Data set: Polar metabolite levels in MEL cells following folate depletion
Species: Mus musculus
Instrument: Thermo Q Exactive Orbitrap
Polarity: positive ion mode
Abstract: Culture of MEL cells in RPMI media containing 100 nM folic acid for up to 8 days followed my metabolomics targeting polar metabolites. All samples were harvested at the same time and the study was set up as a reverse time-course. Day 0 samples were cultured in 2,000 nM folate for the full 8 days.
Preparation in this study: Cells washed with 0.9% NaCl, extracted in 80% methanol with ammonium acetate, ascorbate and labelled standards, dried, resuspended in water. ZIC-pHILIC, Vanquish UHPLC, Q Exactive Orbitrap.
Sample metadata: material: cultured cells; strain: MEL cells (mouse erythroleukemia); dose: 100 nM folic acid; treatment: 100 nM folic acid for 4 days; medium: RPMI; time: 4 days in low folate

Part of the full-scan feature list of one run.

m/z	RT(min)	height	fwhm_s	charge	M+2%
229.101	5.30	9.4e4	19	-	-
250.080	5.30	7.7e4	10	-	-
169.097	5.30	6.0e4	12	-	-
455.188	5.30	2.4e5	15	1	-
182.104	5.32	1.4e5	17	-	-
648.462	5.32	7.3e4	41	-	-
144.102	5.32	5.8e4	10	-	-
187.120	5.35	2.3e5	16	-	-
127.123	5.35	1.1e5	20	-	-
692.558	5.35	6.6e4	6	-	-
570.457	5.37	8.1e4	46	-	-
200.092	5.37	7.0e4	58	-	-
173.092	5.39	2.9e5	19	-	-
234.144	5.39	1.1e5	46	-	-
100.112	5.39	8.2e4	47	-	-
211.169	5.39	6.4e4	45	-	-
343.295	5.39	5.8e4	22	-	-
83.060	5.42	9.3e4	62	-	-
228.232	5.42	7.8e4	141	-	-
125.107	5.42	6.7e4	25	-	-
550.629	5.42	5.8e4	13	-	-
273.157	5.42	1.0e5	11	-	-
139.113	5.44	1.0e5	10	-	-
308.117	5.44	1.0e5	42	-	-
129.066	5.44	7.8e4	19	-	-
246.133	5.44	7.4e4	46	-	-
272.138	5.44	6.1e4	13	-	-
192.066	5.44	5.8e4	6	-	-
234.077	5.47	2.9e5	235	-	-
139.114	5.47	2.6e5	14	-	-
252.102	5.47	1.2e5	17	-	-
268.140	5.47	8.0e4	10	-	-
810.599	5.47	6.1e4	12	-	-
720.588	5.49	1.0e5	26	-	-
257.153	5.49	9.9e4	12	-	-
216.058	5.49	7.0e4	23	-	-
775.638	5.49	7.0e4	12	-	-
180.102	5.49	6.7e4	35	-	-
155.118	5.49	6.5e4	25	-	-
517.421	5.49	5.8e4	10	1	-
209.092	5.51	3.2e5	19	-	-
258.108	5.51	9.1e4	15	-	-
144.102	5.51	9.1e4	12	-	-
114.055	5.51	8.2e4	58	-	-
91.107	5.51	7.3e4	14	-	-
148.097	5.51	5.6e4	12	-	-
243.170	5.54	4.6e5	22	1	-
236.124	5.54	2.5e5	19	-	-
370.233	5.54	2.4e5	17	1	-
176.066	5.54	2.2e5	20	-	-
576.410	5.54	1.3e5	67	-	-
748.612	5.54	1.1e5	25	-	-
768.588	5.54	9.8e4	13	-	-
117.139	5.54	8.5e4	72	-	-
316.212	5.54	7.1e4	4	-	-
228.142	5.54	6.8e4	14	-	-
383.217	5.54	6.7e4	6	-	-
162.113	5.54	6.5e4	16	-	-
221.092	5.56	2.2e5	20	-	-
148.060	5.56	2.1e5	107	-	-
469.436	5.56	1.9e5	18	1	-
133.099	5.56	1.1e5	17	-	-
111.055	5.56	9.5e4	17	-	-
141.123	5.56	9.4e4	13	-	-
156.077	5.56	8.4e4	32	-	-
250.051	5.56	8.4e4	20	-	-
308.091	5.56	8.1e4	12	-	-
209.069	5.56	7.7e4	12	-	-
789.616	5.56	7.5e4	19	-	-
747.572	5.56	6.5e4	14	-	-
140.126	5.59	2.1e5	230	-	-
132.096	5.59	1.6e5	19	-	-
138.122	5.59	1.3e5	19	-	-
372.154	5.59	8.5e4	13	-	-
173.128	5.59	7.9e4	14	-	-
570.458	5.59	7.7e4	20	-	-
206.066	5.59	7.2e4	48	-	-
170.118	5.59	7.1e4	36	-	-
763.593	5.59	6.6e4	6	-	-
373.208	5.59	6.0e4	4	-	-
213.098	5.61	5.6e5	70	-	-
281.086	5.61	1.9e5	10	-	-
330.060	5.61	1.5e5	48	-	-
241.059	5.61	1.5e5	143	-	-
251.981	5.61	1.2e5	19	-	-
194.102	5.61	1.1e5	14	-	-
730.537	5.61	1.0e5	29	-	-
155.107	5.61	9.2e4	10	-	-
269.211	5.61	8.0e4	201	-	-
252.054	5.61	6.8e4	7	-	-
143.082	5.61	6.7e4	17	-	-
259.982	5.61	6.4e4	7	-	-
256.227	5.61	6.2e4	9	-	-
283.190	5.61	6.1e4	25	-	-
146.081	5.61	5.9e4	7	-	-
332.145	5.61	5.9e4	26	-	-
210.196	5.63	6.5e5	258	-	-
190.107	5.63	4.8e5	120	-	-
194.085	5.63	3.6e5	90	-	-
183.149	5.63	1.7e5	150	-	-
203.103	5.63	8.4e4	35	-	-
294.155	5.63	7.0e4	9	-	-
168.158	5.63	6.6e4	16	-	-
388.254	5.63	6.2e4	10	-	-
377.203	5.63	6.0e4	10	-	-
164.092	5.63	6.0e4	13	-	-
141.066	5.63	5.9e4	10	-	-
216.196	5.63	5.8e4	7	-	-
274.201	5.63	5.6e4	7	-	-
172.116	5.66	5.4e5	411	-	-
125.107	5.66	7.6e4	12	-	-
207.124	5.66	7.6e4	19	-	-
169.134	5.66	7.1e4	13	-	-
550.629	5.66	6.9e4	19	-	-
116.071	5.68	5.9e5	10	-	-
91.743	5.68	6.1e4	7	-	-
373.242	5.68	5.6e4	19	-	-
158.137	5.71	1.1e5	69	-	-
159.169	5.71	7.8e4	37	-	-
169.170	5.71	7.2e4	10	-	-
814.687	5.71	6.8e4	10	-	-
144.927	5.71	6.7e4	19	-	-
190.126	5.71	6.7e4	13	-	-
163.133	5.71	6.1e4	12	-	-
614.483	5.71	6.1e4	12	-	-
200.128	5.71	5.9e4	20	-	-
189.179	5.71	5.8e4	6	-	-
156.102	5.71	5.7e4	6	-	-
216.098	5.73	4.6e5	17	-	-
344.163	5.73	2.0e5	23	-	-
128.045	5.73	1.0e5	16	-	-
142.123	5.73	9.6e4	168	-	-
125.082	5.73	6.5e4	9	-	-
268.154	5.73	5.9e4	6	-	-
257.152	5.73	5.8e4	6	-	-
211.200	5.75	9.7e4	74	-	-
129.139	5.75	6.9e4	22	-	-
76.076	5.75	6.8e4	9	-	-
88.051	5.78	9.2e4	14	-	-
155.082	5.78	5.6e4	12	-	-
162.070	5.80	3.4e5	6	-	-
285.108	5.80	8.9e4	17	-	-
235.101	5.80	7.0e4	19	-	-
171.186	5.83	6.6e4	26	-	-
162.064	5.83	6.2e4	9	-	-
305.171	5.83	6.1e4	13	-	-
127.087	5.83	5.8e4	7	-	-
162.131	5.85	8.0e4	16	-	-
82.014	5.85	6.4e4	7	-	-
308.186	5.85	6.1e4	4	-	-
340.268	5.85	5.6e4	22	-	-
162.083	5.88	2.9e5	9	-	-
160.181	5.88	8.2e4	14	-	-
186.112	5.88	5.5e4	10	-	-
234.097	5.90	7.5e5	23	-	-
126.054	5.90	3.4e5	17	-	-
297.165	5.90	2.9e5	20	1	-
130.086	5.90	2.5e5	20	-	-
274.089	5.90	1.6e5	17	-	-
138.055	5.90	7.3e4	24	-	-
252.053	5.90	7.3e4	20	-	-
243.055	5.90	6.0e4	7	-	-
359.290	5.90	5.7e4	10	-	-
273.119	5.92	2.3e5	14	-	-
252.108	5.92	2.2e5	17	-	-
128.058	5.92	2.0e5	17	-	-
206.040	5.92	2.0e5	24	-	-
115.061	5.92	1.3e5	16	-	-
139.018	5.92	6.2e4	30	-	-
156.102	5.92	5.8e4	6	-	-
84.044	5.95	5.0e5	26	-	-
300.120	5.95	1.6e5	17	-	-
150.058	5.95	1.5e5	6	-	-
117.074	5.95	1.0e5	17	-	-
238.105	5.95	9.9e4	9	-	-
785.587	5.95	9.1e4	19	-	-
383.202	5.95	8.2e4	16	-	-
720.587	5.95	7.8e4	10	-	-
766.534	5.95	7.5e4	9	-	-
648.462	5.95	7.1e4	17	-	-
150.027	5.95	5.9e4	6	-	-
748.612	5.95	5.7e4	6	-	-
184.058	5.97	4.2e5	23	-	-
163.073	5.97	2.1e5	27	-	-
168.090	5.97	1.5e5	16	-	-
143.056	5.97	1.3e5	17	-	-
200.032	5.97	1.1e5	19	-	-
360.977	5.97	8.3e4	20	-	-
141.123	5.97	7.5e4	6	-	-
113.048	5.97	7.3e4	7	-	-
773.623	5.97	6.7e4	17	-	-
281.174	5.97	6.6e4	11	-	-
162.069	5.99	3.5e5	22	-	-
146.053	5.99	1.1e5	23	-	-
417.040	5.99	1.0e5	111	-	-
730.538	5.99	7.6e4	11	-	-
173.056	5.99	7.5e4	9	-	-
359.204	5.99	6.5e4	4	-	-
425.301	5.99	6.0e4	10	-	-
156.138	5.99	5.6e4	7	-	-
138.122	6.02	1.0e5	16	-	-
789.615	6.02	7.0e4	7	-	-
70.065	6.02	6.3e4	6	-	-
372.154	6.02	5.9e4	11	-	-
162.070	6.04	4.5e5	16	-	-
469.436	6.04	2.5e5	19	1	-
252.102	6.04	9.5e4	19	-	-
155.082	6.04	7.7e4	6	-	-
260.149	6.04	5.5e4	4	-	-
360.362	6.04	5.5e4	7	-	-
137.046	6.07	5.5e5	22	-	-
167.154	6.07	5.4e5	239	-	-
370.233	6.07	2.5e5	20	1	-
162.131	6.07	1.2e5	14	-	-
139.113	6.07	1.0e5	9	-	-
782.567	6.07	9.8e4	11	-	-
91.743	6.07	9.4e4	19	-	-
772.584	6.07	8.1e4	20	-	-
184.133	6.07	7.9e4	36	-	-
307.044	6.07	7.2e4	14	-	-
143.082	6.07	6.8e4	10	-	-
461.273	6.07	6.6e4	4	-	-
383.217	6.07	6.6e4	7	-	-
259.982	6.07	6.2e4	6	-	-
447.347	6.07	5.5e4	4	-	-
269.088	6.09	3.1e5	19	-	-
133.099	6.09	1.1e5	16	-	-
247.166	6.09	1.1e5	83	-	-
228.123	6.09	7.8e4	26	-	-
212.091	6.09	7.6e4	6	-	-
218.114	6.09	7.3e4	13	-	-
397.182	6.09	5.9e4	4	-	-
306.181	6.09	5.5e4	7	-	-
162.085	6.11	2.4e5	10	-	-
314.147	6.11	7.0e4	49	-	-
141.123	6.11	6.4e4	10	-	-
291.070	6.14	9.5e4	17	-	-
258.108	6.14	8.3e4	18	-	-
252.119	6.14	6.4e4	22	-	-
162.084	6.16	2.1e5	9	-	-
200.128	6.16	7.3e4	33	-	-
132.097	6.19	9.5e4	6	-	-
168.158	6.19	7.8e4	46	-	-
153.051	6.19	6.5e4	67	-	-
145.170	6.19	6.0e4	6	-	-
246.133	6.21	8.9e4	43	-	-
125.107	6.21	7.1e4	75	-	-
260.124	6.21	5.5e4	4	-	-
142.123	6.23	8.8e4	74	-	-
82.014	6.23	6.9e4	71	-	-
203.183	6.23	6.2e4	56	-	-
782.566	6.23	6.2e4	10	-	-
173.056	6.23	5.9e4	20	-	-
126.066	6.26	6.5e4	17	-	-
245.222	6.28	1.3e5	84	-	-
332.163	6.28	7.6e4	12	-	-
170.118	6.28	6.7e4	36	-	-
184.133	6.28	6.1e4	13	-	-
166.097	6.28	5.8e4	22	-	-
199.181	6.31	5.4e5	29	1	-
210.061	6.31	5.2e5	32	-	-
151.056	6.31	8.8e4	17	-	-
120.066	6.31	8.1e4	36	-	-
156.065	6.31	8.0e4	6	-	-
198.104	6.31	6.0e4	14	-	-
185.165	6.33	5.5e5	32	1	-
182.190	6.33	2.1e5	22	-	-
279.046	6.33	1.1e5	26	-	-
234.982	6.33	8.9e4	73	-	-
162.998	6.33	8.9e4	69	-	-
198.112	6.33	8.1e4	80	-	-
211.200	6.33	6.0e4	19	-	-
150.064	6.33	5.5e4	9	-	-
207.061	6.35	3.3e5	35	-	-
189.074	6.35	1.9e5	23	-	-
203.103	6.35	1.6e5	33	-	-
215.131	6.35	1.4e5	20	-	-
140.044	6.35	1.2e5	20	-	-
155.075	6.35	1.1e5	22	-	-
159.092	6.35	1.0e5	20	-	-
190.035	6.35	5.5e4	13	-	-
199.108	6.38	4.8e5	19	-	-
238.092	6.38	1.3e5	20	-	-
223.129	6.38	6.5e4	14	-	-
109.063	6.40	2.5e5	19	-	-
162.112	6.40	1.4e5	19	-	-
157.072	6.40	1.3e5	19	-	-
156.065	6.40	1.2e5	17	-	-
102.055	6.40	9.9e4	39	-	-
151.058	6.40	9.2e4	16	-	-
254.175	6.40	5.6e4	30	-	-
186.112	6.40	5.5e4	16	-	-
148.043	6.43	2.0e5	22	-	-
264.155	6.43	1.5e5	42	-	-
201.087	6.43	7.1e4	13	-	-
215.016	6.43	5.8e4	12	-	-
295.023	6.43	5.7e4	16	-	-
155.069	6.45	5.8e5	23	-	-
235.092	6.45	2.9e5	54	-	-
150.053	6.45	1.0e5	13	-	-
150.065	6.45	8.5e4	10	-	-
243.053	6.45	5.9e4	23	-	-
158.068	6.47	5.6e5	23	-	-
104.053	6.47	2.2e5	23	-	-
154.056	6.47	1.8e5	22	-	-
174.998	6.47	1.3e5	135	-	-
172.067	6.47	6.7e4	16	-	-
372.151	6.47	5.9e4	7	-	-
134.035	6.47	5.9e4	10	-	-
428.083	6.48	9.8e4	3	-	-
410.073	6.48	6.2e4	6	-	-
228.098	6.50	1.2e5	46	-	-
426.187	6.50	1.2e5	14	1	-
156.079	6.50	7.6e4	7	-	-
236.998	6.50	7.4e4	66	-	-
150.053	6.50	7.1e4	10	-	-
152.062	6.50	6.3e4	17	-	-
377.162	6.50	2.7e5	14	-	-
371.147	6.52	3.0e5	12	-	-
325.160	6.52	1.7e5	17	-	-
467.167	6.52	9.2e4	16	1	-
266.159	6.52	6.1e4	36	-	-
365.172	6.53	2.1e5	17	-	-
353.191	6.55	9.4e4	19	-	-
275.232	6.55	5.6e4	16	-	-
138.055	6.57	5.9e5	23	1	-
126.055	6.57	2.7e5	23	-	-
168.065	6.57	2.0e5	23	-	-
465.169	6.57	8.9e4	13	-	-
343.097	6.57	5.8e4	19	-	-
348.052	6.57	8.3e4	16	-	-
260.053	6.59	5.5e5	19	1	10
326.070	6.59	1.4e5	19	-	-
269.159	6.59	9.0e4	19	-	-
370.132	6.60	1.7e5	19	-	-
371.128	6.62	6.7e5	21	1	-
144.065	6.62	5.2e5	23	-	-
310.197	6.62	1.6e5	19	-	-
230.083	6.62	1.3e5	22	-	-
245.160	6.62	8.5e4	19	-	-
248.093	6.64	1.8e5	22	-	-
224.101	6.64	7.3e4	19	-	-
292.155	6.65	8.5e4	19	-	-
268.158	6.67	7.0e5	20	-	-
293.151	6.67	4.0e5	17	-	-
250.109	6.67	8.8e4	13	-	-
228.123	6.67	6.3e4	25	-	-
246.094	6.69	6.7e5	17	1	-
90.091	6.71	1.3e5	145	-	-
328.086	6.71	8.6e4	15	-	-
147.076	6.71	8.0e4	22	-	-
139.018	6.71	6.2e4	37	-	-
164.067	6.71	5.8e4	36	-	-
118.123	6.74	1.1e5	33	-	-
225.116	6.76	3.2e5	17	1	-
262.068	6.76	1.1e5	16	-	-
166.107	6.79	2.2e5	19	-	-
358.980	6.81	1.3e5	63	-	-
171.186	6.81	6.9e4	70	-	-
178.123	6.84	2.6e5	20	-	-
240.156	6.86	9.4e4	18	-	-
197.114	6.88	1.4e5	18	-	-
153.054	6.88	6.5e4	15	-	-
203.139	6.93	2.1e5	17	-	-
429.245	6.93	1.8e5	20	1	-
190.012	6.93	1.7e5	18	-	-
153.060	6.93	1.7e5	16	-	-
157.170	6.93	7.7e4	43	-	-
257.153	6.93	5.5e4	12	-	-
286.661	6.96	1.2e5	9	-	-
117.139	6.96	9.6e4	67	-	-
168.158	6.96	5.9e4	14	-	-
116.126	6.98	1.2e5	236	-	-
128.953	6.98	1.2e5	33	-	-
158.154	7.01	7.0e5	22	1	16
168.077	7.01	1.5e5	20	-	-
129.102	7.01	1.4e5	19	-	-
159.168	7.01	8.3e4	70	-	-
145.170	7.01	7.9e4	61	-	-
156.150	7.03	3.1e5	153	-	-
177.088	7.03	1.2e5	18	-	-
141.139	7.07	5.2e5	368	1	-
214.032	7.07	2.0e5	58	-	-
280.150	7.07	1.3e5	17	-	-
257.074	7.07	1.2e5	18	-	-
125.025	7.07	1.1e5	34	-	-
158.012	7.07	1.0e5	28	-	-
206.077	7.07	8.1e4	24	-	-
273.048	7.07	7.1e4	13	-	-
198.087	7.07	6.3e4	17	-	-
181.028	7.11	7.2e5	28	1	-
140.002	7.11	6.8e5	31	-	-
188.176	7.11	5.0e5	217	-	-
264.155	7.11	2.0e5	12	-	-
204.995	7.11	1.0e5	28	-	-
230.006	7.11	8.5e4	35	-	-
274.106	7.11	7.6e4	17	-	-
163.968	7.11	6.5e4	25	-	-
206.992	7.11	6.1e4	20	-	-
186.160	7.11	6.0e4	25	-	-
